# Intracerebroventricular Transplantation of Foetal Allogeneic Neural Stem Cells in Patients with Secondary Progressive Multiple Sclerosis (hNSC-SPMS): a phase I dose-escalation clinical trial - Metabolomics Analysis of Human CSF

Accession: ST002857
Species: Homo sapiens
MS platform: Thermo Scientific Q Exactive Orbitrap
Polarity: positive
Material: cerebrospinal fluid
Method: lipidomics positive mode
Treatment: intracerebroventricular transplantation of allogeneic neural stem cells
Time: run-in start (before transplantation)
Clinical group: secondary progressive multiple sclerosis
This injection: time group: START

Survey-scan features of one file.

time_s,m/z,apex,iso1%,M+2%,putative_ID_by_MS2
11,256.8206,9.2e6,-,-,
11,254.8236,7.0e6,-,-,
11,162.1125,6.4e6,8,-,C7H16NO3+
11,258.8178,4.5e6,-,-,
11,204.1231,3.8e6,-,-,
11,314.7793,3.5e6,-,-,
11,132.0768,3.2e6,-,-,
11,147.0765,1.2e6,-,-,Glutamine; C5H10N2O3 [M+H]+
11,169.0584,1.1e6,-,-,C5H10N2O3 [M+Na]+
11,229.1548,9.6e5,-,-,
11,130.0500,8.7e5,-,-,
11,188.1030,5.5e5,-,-,
11,316.9387,3.7e5,-,-,
12,196.8651,4.2e6,-,-,
12,198.8622,4.1e6,-,-,
12,364.9162,5.6e5,-,-,
13,178.8989,5.8e5,-,-,
13,402.8607,4.6e5,-,-,
13,400.8637,4.5e5,-,-,
13,302.8291,4.0e5,-,-,
13,180.8960,4.0e5,-,-,
13,411.0935,3.4e5,-,-,
13,344.9022,3.2e5,-,-,
14,238.8805,3.6e5,-,-,
14,304.8263,3.6e5,-,-,
14,526.7912,3.4e5,-,-,
16,338.9206,4.3e5,-,-,
16,164.9205,4.2e5,-,-,
16,175.1190,3.3e5,-,-,Arginine; C6H14N4O2 [M+H]+
17,203.0526,9.2e6,7,-,
17,220.9095,7.3e6,-,-,
17,191.0403,5.1e6,5,-,
17,222.9066,4.8e6,-,-,
17,442.8742,3.3e6,7,91,
17,204.1230,2.7e6,-,-,
17,420.8267,2.6e6,-,-,
17,278.8681,2.2e6,-,-,
17,418.8296,2.1e6,-,-,
17,280.8651,1.9e6,-,-,
17,396.7824,1.8e6,-,-,
17,502.8299,1.7e6,-,-,
17,302.9125,1.6e6,-,-,
17,135.0029,1.5e6,-,-,
17,500.8328,1.4e6,-,-,
17,422.8237,1.4e6,-,-,
17,478.7855,1.4e6,-,-,
17,360.8710,1.3e6,-,-,
17,274.9644,1.3e6,-,-,
17,584.8329,1.3e6,-,-,
17,362.8681,1.2e6,-,-,
17,454.7409,1.2e6,-,-,
17,338.8238,1.2e6,-,-,
17,560.7886,1.1e6,-,-,
17,398.7793,1.1e6,-,-,
17,383.1159,1.1e6,-,-,
17,394.7853,1.1e6,-,-,
17,536.7441,9.5e5,-,-,
17,446.8680,9.4e5,-,-,
17,456.7379,8.7e5,-,-,
17,476.7885,8.5e5,-,-,
17,642.7914,8.3e5,-,-,
17,336.8266,8.1e5,-,-,
17,219.0266,8.0e5,-,-,
17,558.7915,8.0e5,-,-,
17,538.7412,8.0e5,-,-,
17,480.7826,8.0e5,-,-,
17,512.6998,7.7e5,-,-,
17,618.7470,7.6e5,-,-,
17,244.0793,7.5e5,-,-,
17,562.7856,7.4e5,-,-,
17,224.9036,7.2e5,-,-,
17,620.7441,6.8e5,-,-,
17,514.6968,6.8e5,-,-,
17,594.7026,6.6e5,-,-,
17,700.7500,6.4e5,-,-,
17,452.7439,6.1e5,-,-,
17,282.8621,5.9e5,-,-,
17,640.7945,5.8e5,-,-,
17,596.6998,5.8e5,-,-,
17,644.7886,5.7e5,-,-,
17,340.8208,5.2e5,-,-,
17,534.7472,5.0e5,-,-,
17,272.7946,4.9e5,-,-,
17,276.9616,4.9e5,-,-,
17,702.7468,4.9e5,-,-,
17,676.7056,4.8e5,-,-,
17,616.7500,4.5e5,-,-,
17,678.7027,4.5e5,-,-,
17,570.6581,4.5e5,-,-,
17,364.8653,4.3e5,-,-,
17,654.6582,4.2e5,-,-,
17,458.7350,4.0e5,-,-,
17,270.7975,3.9e5,-,-,
17,758.7083,3.8e5,-,-,
17,516.6938,3.7e5,-,-,
17,736.6612,3.6e5,-,-,
17,400.7765,3.6e5,-,-,
17,250.9200,3.6e5,-,-,
17,592.7057,3.5e5,-,-,
17,652.6613,3.4e5,-,-,
17,630.6138,3.4e5,-,-,
17,540.7383,3.3e5,-,-,
17,248.9988,3.3e5,-,-,
17,598.6968,3.3e5,-,-,
17,698.7530,3.3e5,-,-,
17,784.7498,3.2e5,-,-,
17,510.7029,3.2e5,-,-,
17,482.7800,3.0e5,-,-,
17,734.6640,3.0e5,-,-,
17,472.8850,2.9e5,-,-,
18,244.9539,2.9e7,4,33,
18,466.9187,4.8e6,9,62,
18,217.1047,3.8e6,9,-,
18,384.9155,3.1e6,7,65,
18,261.1308,2.9e6,11,-,
18,524.8775,2.0e6,11,94,
18,606.8802,1.3e6,13,108,
18,184.0945,1.3e6,-,-,
18,485.1124,1.1e6,-,-,
18,582.8359,1.0e6,-,-,
18,304.9096,1.0e6,-,-,
18,162.9508,1.0e6,-,-,
18,666.8358,1.0e6,-,-,
18,305.1570,9.4e5,-,-,
18,205.0683,8.0e5,-,-,
18,664.8388,7.7e5,-,-,
18,504.8269,7.5e5,-,-,
18,748.8387,7.4e5,-,-,
18,225.0345,7.1e5,-,-,
18,207.1104,6.9e5,-,-,
18,724.7943,6.8e5,-,-,
18,586.8300,6.3e5,-,-,
18,528.8714,6.1e5,-,-,
18,173.0785,5.8e5,-,-,
18,746.8415,5.6e5,-,-,
18,236.8834,5.6e5,-,-,
18,470.9124,5.0e5,-,-,
18,610.8744,4.7e5,-,-,
18,668.8330,4.7e5,-,-,
18,726.7910,4.1e5,-,-,
18,806.7971,4.0e5,-,-,
18,722.7973,3.9e5,-,-,
18,750.8362,3.7e5,-,-,
18,496.9294,3.6e5,-,-,
18,164.9479,3.5e5,-,-,
18,438.9708,3.4e5,-,-,
18,349.1833,3.3e5,-,-,
18,888.8004,3.3e5,-,-,
18,175.0578,3.3e5,-,-,
18,388.9093,3.2e5,-,-,
18,331.0021,3.2e5,-,-,
18,864.7561,3.2e5,-,-,
18,808.7943,2.9e5,-,-,
18,460.8453,2.9e5,-,-,
19,299.0090,3.9e6,7,-,
19,136.0482,3.4e6,-,-,
19,548.9218,2.7e6,11,65,
19,630.9246,1.9e6,17,69,
19,326.9570,1.8e6,-,-,
19,355.0463,1.6e6,-,-,
19,202.9434,1.3e6,-,-,
19,688.8830,9.4e5,-,-,
19,690.8803,9.0e5,-,-,
19,140.0682,7.8e5,-,-,
19,770.8859,7.5e5,-,-,
19,772.8832,6.3e5,-,-,
19,176.0658,5.7e5,-,-,
19,328.9540,5.7e5,-,-,
19,295.0252,5.4e5,-,-,
19,342.9051,5.2e5,-,-,
19,519.0528,5.1e5,-,-,
19,226.1050,5.0e5,-,-,
19,340.0718,5.0e5,-,-,
19,204.9405,4.7e5,-,-,
19,830.8416,4.6e5,-,-,
19,210.0502,4.5e5,-,-,
19,854.8865,4.4e5,-,-,
19,852.8889,4.3e5,-,-,
19,482.8928,4.3e5,-,-,
19,506.9581,4.2e5,-,-,
19,437.0495,4.2e5,-,-,
19,326.0561,4.0e5,-,-,
19,520.9739,3.8e5,-,-,
19,828.8448,3.6e5,-,-,
19,176.0406,3.4e5,-,-,
19,298.0251,3.4e5,-,-,
19,692.8778,3.2e5,-,-,
19,484.8900,3.2e5,-,-,
19,552.9157,3.1e5,-,-,
19,273.0432,3.1e5,-,-,
19,162.0501,3.0e5,-,-,
21,490.9630,7.7e6,11,33,
21,408.9599,7.3e6,9,31,
21,572.9661,4.9e6,12,31,
21,654.9690,3.0e6,15,32,
21,260.9279,2.5e6,-,-,
21,736.9718,2.0e6,17,26,
21,226.1413,1.7e6,-,-,
21,284.9932,1.4e6,-,-,
21,712.9274,1.3e6,22,71,
